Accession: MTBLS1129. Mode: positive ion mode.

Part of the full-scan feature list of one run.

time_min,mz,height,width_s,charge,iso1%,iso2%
5.09,286.141,5.0e3,2,-,-,-
5.10,185.113,7.1e3,58,-,-,-
5.11,491.229,2.4e4,2,1,23,53
5.11,535.204,1.2e4,2,1,28,108
5.11,218.151,5.6e3,53,-,-,-
5.11,215.155,2.5e4,3,-,-,-
5.11,318.107,9.1e3,3,1,16,49
5.14,254.246,9.8e3,3,1,17,-
5.15,214.249,1.1e4,3,-,-,-
5.16,214.252,1.2e4,3,-,-,-
5.17,348.988,6.1e3,4,-,-,-
5.17,350.986,6.1e3,4,-,-,-
5.18,167.548,4.4e3,78,-,-,-
5.19,256.299,6.6e3,2,1,16,-
5.20,288.291,6.7e3,2,1,17,-
5.21,228.267,6.4e3,3,-,-,-
5.22,230.246,2.7e4,3,1,13,-
5.23,344.277,1.3e4,2,1,19,-
5.23,184.002,1.3e4,117,-,-,-
5.27,236.999,4.8e3,45,-,-,-
5.28,255.942,1.1e4,11,-,-,-
5.28,238.216,5.3e3,3,1,19,-
5.28,846.855,4.9e3,3,1,28,-
5.28,839.462,8.0e3,3,-,-,-
5.28,839.669,6.8e3,2,-,-,-
5.28,839.265,6.1e3,3,1,24,-
5.28,839.862,5.4e3,3,-,-,-
5.28,847.056,5.3e3,3,-,-,-
5.28,847.249,5.2e3,3,-,-,-
5.31,134.116,5.1e3,124,-,-,-
5.32,280.263,2.3e4,2,1,17,-
5.32,174.127,1.9e4,3,1,12,-
5.32,298.273,4.0e3,3,-,-,-
5.34,324.235,1.4e4,2,1,20,-
5.34,168.027,4.2e3,5,-,-,-
5.35,218.148,5.1e3,4,-,-,-
5.35,126.993,5.0e3,3,-,-,-
5.38,218.151,4.9e3,14,-,-,-
5.39,239.966,8.0e3,11,-,-,-
5.40,255.945,1.1e4,4,-,-,-
5.41,272.933,8.7e3,12,-,-,-
5.41,437.193,2.3e4,3,1,22,-
5.41,415.210,7.4e3,3,1,25,-
5.41,453.167,7.4e3,3,1,22,-
5.43,429.368,2.3e4,3,1,25,-
5.44,346.198,1.9e4,3,1,18,-
5.45,459.465,3.6e4,3,1,4,-
5.45,238.109,3.4e4,3,2,23,-
5.45,476.220,3.0e4,3,1,39,9
5.45,325.138,8.8e3,3,-,-,-
5.45,307.127,8.7e3,3,1,18,-
5.45,230.119,5.8e3,3,1,25,-
5.45,147.035,4.2e3,40,-,-,-
5.45,159.075,9.7e3,3,-,-,-
5.45,482.322,6.8e3,3,1,29,-
5.45,521.215,5.1e3,3,1,33,-
5.47,288.200,1.4e4,3,1,17,-
5.47,288.197,1.6e4,3,1,15,-
5.48,395.325,4.1e3,3,1,28,-
5.48,168.028,4.0e3,3,-,-,-
5.49,370.294,7.1e3,1,-,-,-
5.49,337.233,5.4e3,5,-,-,-
5.49,627.532,4.1e3,45,-,-,-
5.50,468.308,8.8e3,3,1,23,-
5.51,457.231,7.9e3,3,1,27,-
5.51,298.045,3.0e4,3,-,-,-
5.51,362.889,2.2e4,2,-,-,-
5.51,88.952,1.7e4,2,-,-,-
5.51,188.919,1.2e4,1,-,-,-
5.51,318.878,1.1e4,1,-,-,-
5.51,101.949,8.9e3,90,-,-,-
5.51,280.098,6.6e3,2,-,-,-
5.51,273.955,5.3e3,7,-,-,-
5.51,77.038,5.1e3,2,-,-,-
5.51,100.111,4.5e3,2,-,-,-
5.52,539.208,1.4e4,2,1,23,-
5.52,300.289,4.2e3,3,-,-,-
5.53,258.278,7.3e3,2,-,-,-
5.53,531.266,6.8e3,3,1,28,-
5.54,272.933,8.0e3,43,-,-,-
5.55,272.200,8.4e3,3,-,-,-
5.55,130.966,1.9e4,38,-,-,-
5.55,459.377,7.0e3,3,-,-,-
5.55,627.532,4.2e3,46,-,-,-
5.56,185.113,6.6e3,49,-,-,-
5.57,288.197,2.3e4,4,1,16,5
5.57,239.966,8.0e3,7,-,-,-
5.60,455.381,7.4e3,3,1,33,-
5.60,167.548,3.9e3,52,-,-,-
5.60,426.260,5.4e3,3,1,21,-
5.61,175.132,7.2e3,3,-,-,-
5.62,382.315,1.4e4,3,1,22,-
5.62,262.633,4.2e3,3,-,-,-
5.62,104.106,2.7e4,3,1,5,-
5.62,254.131,5.9e3,3,-,-,-
5.62,552.260,5.4e3,3,1,32,-
5.62,370.357,4.5e3,3,-,-,-
5.63,490.290,9.3e3,3,1,22,-
5.63,605.549,6.0e3,49,-,-,-
5.63,396.309,4.9e3,3,1,24,-
5.64,112.977,1.4e4,125,-,-,-
5.64,263.201,3.7e4,3,1,14,-
5.65,255.945,1.1e4,5,-,-,-
5.65,452.273,9.7e3,3,-,-,-
5.66,311.259,7.3e3,3,1,19,-
5.67,255.942,1.1e4,7,-,-,-
5.67,350.254,4.7e3,5,1,33,-
5.68,266.638,1.2e4,2,2,30,-
5.69,228.267,2.4e4,3,1,15,-
5.69,516.306,4.2e3,3,1,22,-
5.69,316.320,4.6e3,2,1,23,-
5.71,239.966,8.2e3,13,1,22,-
5.72,300.289,2.3e4,2,1,19,-
5.72,322.270,1.1e4,2,1,19,-
5.73,284.292,7.6e3,3,-,-,-
5.73,264.268,4.2e3,3,-,-,-
5.73,239.962,7.2e3,4,-,-,-
5.74,149.059,6.9e3,3,-,-,-
5.74,371.266,4.0e3,9,-,-,-
5.74,289.139,3.8e4,3,1,14,-
5.74,126.991,4.6e3,11,-,-,-
5.75,255.942,1.0e4,10,-,-,-
5.76,416.335,2.7e4,3,1,25,-
5.76,496.263,4.3e3,3,-,-,-
5.77,434.269,7.1e3,3,1,38,-
5.77,245.615,1.7e4,3,-,-,-
5.77,447.180,1.6e4,3,1,17,-
5.77,490.223,1.1e4,3,1,26,-
5.77,311.256,8.9e3,3,1,21,-
5.78,474.257,1.2e4,3,1,24,-
5.79,242.282,7.2e3,3,-,-,-
5.80,595.267,6.4e3,3,1,27,-
5.80,494.549,2.6e4,2,1,4,-
5.80,308.614,1.1e4,3,2,34,-
5.80,258.650,8.5e3,3,2,39,-
5.80,300.624,5.3e3,3,1,23,-
5.81,578.273,1.9e4,3,1,30,-
5.81,760.379,7.8e3,3,1,43,14
5.81,816.445,5.9e3,2,1,53,-
5.81,476.313,4.6e3,3,1,27,-
5.81,526.297,3.9e3,5,-,-,-
5.82,258.278,9.9e3,3,1,16,-
5.82,304.300,1.5e4,3,-,-,-
5.83,255.193,1.9e4,3,-,-,-
5.83,482.320,6.5e3,4,-,-,-
5.83,482.327,7.2e3,3,1,26,-
5.83,231.904,4.9e3,3,-,-,-
5.85,277.236,5.8e3,3,-,-,-
5.85,160.984,4.9e3,8,-,-,-
5.85,256.299,5.6e3,3,-,-,-
5.85,231.907,5.2e3,9,-,-,-
5.86,343.245,2.9e4,3,1,18,-
5.86,321.263,1.7e4,3,-,-,-
5.86,511.157,1.7e4,3,1,25,5
5.86,527.131,1.1e4,3,1,26,11
5.86,255.945,9.4e3,3,-,-,-
5.86,126.989,4.3e3,31,-,-,-
5.87,302.304,3.0e4,3,1,19,-
5.87,330.298,8.5e3,3,1,19,-
5.87,284.292,8.5e3,3,1,21,-
5.87,215.092,5.3e3,185,-,-,-
5.88,478.293,2.0e4,3,1,22,6
5.88,337.272,1.1e4,3,-,-,-
5.88,526.290,4.2e3,7,1,28,-
5.89,415.354,1.1e4,3,1,26,-
5.90,502.292,2.6e4,3,1,24,-
5.90,361.272,1.0e4,7,1,27,-
5.90,497.196,3.9e3,3,1,24,-
5.91,279.647,2.1e4,3,2,29,-
5.91,542.319,8.2e3,3,1,27,-
5.91,604.289,3.9e3,3,-,-,-
5.92,544.339,2.1e4,3,1,28,6
5.92,442.353,1.5e4,3,1,26,-
5.92,291.646,7.0e3,3,2,34,-
5.92,239.962,7.0e3,3,-,-,-
5.93,255.945,1.0e4,21,-,-,-
5.93,291.192,4.9e3,2,-,-,-
5.93,291.196,4.6e3,2,-,-,-
5.95,231.907,4.9e3,3,-,-,-
5.96,260.638,1.4e4,3,-,-,-
5.97,526.290,2.1e4,3,1,24,-
5.98,303.646,6.5e3,3,2,30,-
5.98,579.291,5.4e3,5,1,35,-
5.99,568.341,2.0e4,3,1,30,-
5.99,302.213,5.0e3,4,1,22,-
5.99,473.197,2.3e4,3,1,20,-
5.99,500.273,1.7e4,3,-,-,-
5.99,258.623,1.7e4,2,-,-,-
5.99,337.271,1.4e4,3,1,24,-
5.99,516.241,1.4e4,3,1,22,-
5.99,455.185,6.2e3,3,1,22,-
5.99,484.277,4.9e3,3,-,-,-
5.99,325.319,4.5e3,3,-,-,-
5.99,635.250,4.5e3,5,-,-,-
5.99,478.514,3.9e3,1,-,-,-
6.00,479.186,1.3e4,3,-,-,-
6.00,497.196,1.2e4,3,1,21,-
6.00,524.275,1.1e4,3,1,23,-
6.00,460.280,8.8e3,4,1,24,-
6.00,540.239,7.9e3,3,-,-,-
6.00,361.271,7.0e3,4,-,-,-
6.01,457.399,9.6e3,3,1,27,-
6.01,659.247,7.9e3,5,1,37,-
6.01,314.304,4.8e3,3,-,-,-
6.01,541.239,3.5e4,2,-,-,-
6.01,88.952,1.7e4,3,-,-,-
6.01,241.979,1.2e4,2,-,-,-
6.01,318.878,9.6e3,2,-,-,-
6.01,273.956,7.0e3,1,-,-,-
6.01,319.196,6.2e3,2,-,-,-
6.02,566.321,2.8e4,2,1,23,-
6.02,603.292,1.3e4,5,-,-,-
6.02,643.280,7.3e3,5,1,33,43
6.02,483.243,7.1e3,2,-,-,-
6.02,291.646,3.8e4,3,2,30,-
6.02,604.292,3.6e4,3,1,26,6
6.02,321.623,1.5e4,3,2,38,-
6.02,271.660,1.5e4,4,2,43,-
6.02,621.283,1.1e4,2,1,29,-
6.02,330.126,9.9e3,4,-,-,-
6.02,520.752,9.6e3,2,-,-,-
6.02,459.356,8.4e3,3,-,-,-
6.02,539.314,8.2e3,2,2,53,-
6.02,628.294,7.3e3,2,1,29,-
6.02,558.289,6.7e3,2,1,28,-
6.02,761.586,5.5e3,47,1,30,-
6.02,627.294,5.3e3,2,-,-,-
6.02,333.623,4.1e3,3,2,40,-
6.02,588.310,4.1e3,3,1,37,-
6.02,272.659,4.0e3,3,-,-,-
6.03,313.634,6.4e3,3,2,45,-
6.03,327.076,5.3e3,3,1,19,-
6.03,177.955,4.3e3,4,-,-,-
6.04,436.282,5.5e3,5,-,-,-
6.05,272.936,5.6e3,3,-,-,-
6.06,814.427,1.5e4,3,1,46,17
6.06,198.938,4.6e3,2,-,-,-
6.06,236.999,3.9e3,4,-,-,-
6.07,815.427,6.0e3,3,1,41,-
6.09,330.335,1.3e4,3,-,-,-
6.09,185.114,6.0e3,16,-,-,-
6.09,231.907,4.7e3,8,-,-,-
6.10,386.326,3.1e4,3,1,23,4
6.10,239.966,7.2e3,7,-,-,-
6.10,448.340,3.2e4,3,1,26,4
6.11,466.293,1.5e4,3,1,22,-
6.12,468.345,5.2e3,3,1,32,-
6.12,235.169,1.6e4,3,1,20,-
6.12,332.328,5.7e3,3,1,29,-
6.13,273.646,1.1e4,3,2,29,-
6.13,530.319,5.1e3,3,-,-,-
6.14,528.309,1.1e4,3,1,29,-
6.14,340.320,1.7e4,3,1,26,-
6.14,246.623,5.6e3,3,-,-,-
6.14,286.307,5.6e3,2,-,-,-
6.15,454.291,2.2e4,3,1,20,-
6.15,476.279,4.3e3,3,1,25,-
6.15,313.272,1.6e4,3,1,22,-
6.15,570.354,8.3e3,3,1,32,-
6.16,546.351,4.2e3,3,1,30,-
6.16,125.087,4.1e3,3,-,-,-
6.17,279.233,1.6e4,4,-,-,-
6.17,814.428,1.1e4,3,1,48,17
6.17,581.292,5.8e3,3,1,23,-
6.17,336.219,4.8e3,3,-,-,-
6.17,534.294,4.5e3,3,1,29,-
6.17,496.567,2.2e4,2,-,-,-
6.17,580.292,2.2e4,3,1,27,6
6.17,184.073,1.4e4,2,-,-,-
6.17,309.624,1.2e4,3,2,29,-
6.17,276.654,7.6e3,3,2,27,-
6.17,268.660,6.8e3,3,-,-,-
6.17,597.281,6.6e3,3,1,34,-
6.17,301.634,4.3e3,3,2,44,-
6.20,231.907,4.6e3,6,-,-,-
6.21,370.354,6.5e3,64,-,-,-
6.22,412.342,9.3e3,3,-,-,-
6.22,435.285,6.1e3,13,-,-,-
6.22,332.330,1.6e4,3,1,23,-
6.22,259.631,4.7e3,5,2,29,-
6.23,301.075,4.0e3,17,-,-,-
6.23,125.082,4.0e3,7,-,-,-
6.24,81.520,2.1e4,184,-,-,-
6.24,303.231,1.0e4,3,-,-,-
6.24,504.308,1.5e4,3,1,27,-
6.24,184.002,9.6e3,5,-,-,-
6.24,239.966,6.8e3,7,-,-,-
6.25,796.536,1.1e4,3,1,45,11
6.26,546.354,4.1e4,3,1,26,-
6.26,292.653,1.1e4,3,2,29,-
6.27,757.468,1.3e4,3,-,-,-
6.27,316.230,6.5e3,3,-,-,-
6.27,390.336,6.0e3,3,1,26,-
6.27,568.334,4.9e3,4,-,-,-
6.28,291.252,3.3e4,3,1,17,-
6.28,713.441,2.9e4,3,1,32,9
6.28,336.309,2.1e4,3,1,22,-
6.28,151.096,8.6e3,3,-,-,-
6.28,329.210,6.7e3,3,1,19,-
6.28,538.246,6.7e3,2,1,35,-
6.28,462.297,5.9e3,7,-,-,-
6.28,401.287,5.6e3,3,-,-,-
6.28,375.203,5.3e3,3,1,19,-
6.28,492.240,3.7e4,2,1,16,-
6.28,454.509,3.0e4,2,-,-,-
6.28,449.198,2.9e4,3,1,18,4
6.28,255.628,1.1e4,3,-,-,-
6.28,380.335,1.0e4,3,1,20,-
6.28,490.222,7.4e3,3,-,-,-
6.28,473.267,6.7e3,3,2,50,-
6.28,288.600,4.5e3,3,-,-,-
6.28,433.234,4.5e3,3,-,-,-
6.28,691.462,4.0e3,3,-,-,-
6.29,282.277,5.4e3,3,-,-,-
6.29,450.359,1.2e4,3,1,29,-
6.29,513.264,7.8e3,2,2,48,-
6.29,664.723,4.2e3,2,-,-,-
6.30,494.290,4.1e4,3,2,47,-
6.30,647.435,9.4e3,3,-,-,-
6.30,987.568,7.8e3,2,1,44,-
6.30,486.299,6.1e3,3,2,63,-
6.30,259.147,4.8e3,3,-,-,-
6.30,505.275,4.5e3,2,2,45,-
6.30,685.390,4.5e3,3,1,37,-
6.30,343.194,3.9e3,2,-,-,-
6.31,366.336,2.1e4,3,1,24,-
6.31,586.300,7.1e3,4,1,35,-
6.31,482.737,6.6e3,3,2,45,-
6.31,619.265,5.4e3,3,1,37,-
6.31,604.301,4.9e3,3,1,55,-
6.31,664.246,4.2e3,4,-,-,-
6.31,597.282,3.6e4,3,1,27,5
6.31,762.976,3.5e4,2,2,84,-
6.31,526.300,2.8e4,3,2,53,-
6.31,280.170,2.2e4,3,-,-,-
6.31,356.529,2.1e4,3,3,54,-
6.31,765.980,2.0e4,2,2,88,-
6.31,518.732,1.9e4,2,-,-,-
6.31,301.634,1.8e4,4,2,38,-
6.31,564.315,1.7e4,3,1,36,-
6.31,267.943,1.6e4,2,-,-,-
6.31,599.439,1.5e4,2,-,-,-
6.31,289.177,1.3e4,3,-,-,-
6.31,498.091,1.2e4,2,-,-,-
6.31,557.798,1.0e4,3,2,51,-
6.31,374.189,9.3e3,3,2,33,-
6.31,797.472,9.2e3,2,2,77,-
6.31,258.643,8.6e3,3,-,-,-
6.31,318.620,8.5e3,4,-,-,-
6.31,277.665,7.3e3,3,-,-,-
6.31,502.008,6.7e3,2,-,-,-
6.31,534.790,6.3e3,3,1,26,-
6.31,515.546,6.2e3,2,-,-,-
6.31,665.258,4.9e3,4,1,42,-
6.31,648.461,4.7e3,4,1,34,-
6.31,342.336,4.4e3,3,-,-,-
6.31,524.800,4.3e3,3,1,46,-
6.31,517.310,4.2e3,2,-,-,-
6.31,291.615,4.0e3,3,-,-,-
6.32,507.319,3.8e4,3,2,57,-
6.32,524.298,2.5e4,3,1,33,-
6.32,184.072,2.3e4,4,-,-,-
6.32,177.957,1.1e4,4,-,-,-
6.32,766.976,1.0e4,2,-,-,-
6.32,565.783,8.8e3,3,2,53,-
6.32,318.117,8.8e3,4,-,-,-
6.32,620.690,7.7e3,2,-,-,-
6.32,602.272,7.5e3,3,-,-,-
6.32,805.464,7.1e3,2,2,96,-
6.32,351.201,7.0e3,2,3,63,-
6.32,754.988,6.6e3,2,2,88,-
6.32,297.149,6.0e3,3,-,-,-
6.32,289.675,6.0e3,3,2,54,-
6.32,595.264,5.0e3,2,-,-,-
6.32,557.287,4.0e3,3,-,-,-
6.32,444.367,3.2e4,3,1,23,4
6.32,502.287,1.3e4,3,1,34,-
6.32,603.409,1.0e4,3,-,-,-
6.32,641.363,5.9e3,4,1,38,-
6.32,529.301,5.1e3,3,2,46,-
6.32,321.183,4.2e3,2,2,45,-
6.33,603.297,2.3e4,4,-,-,-
6.33,475.214,1.4e4,4,-,-,-
6.33,618.247,5.1e3,4,-,-,-
6.33,528.319,1.5e4,3,2,42,-
6.33,528.819,6.8e3,3,-,-,-
6.34,559.384,1.6e4,3,-,-,-
6.34,576.655,1.5e4,2,-,-,-
6.34,604.436,7.9e3,3,-,-,-
6.34,240.099,6.2e3,5,-,-,-
6.34,306.127,4.2e3,6,2,32,-
6.34,522.589,7.6e3,2,-,-,-
6.34,299.170,5.5e3,5,2,26,-
6.35,560.411,1.2e4,3,1,27,-
6.35,365.134,1.1e4,4,1,23,-
6.35,606.307,9.6e3,3,-,-,-
6.35,322.631,5.8e3,3,-,-,-
6.35,424.340,4.8e3,4,1,26,-
6.35,165.991,4.1e3,3,-,-,-
6.35,515.356,1.9e4,3,-,-,-
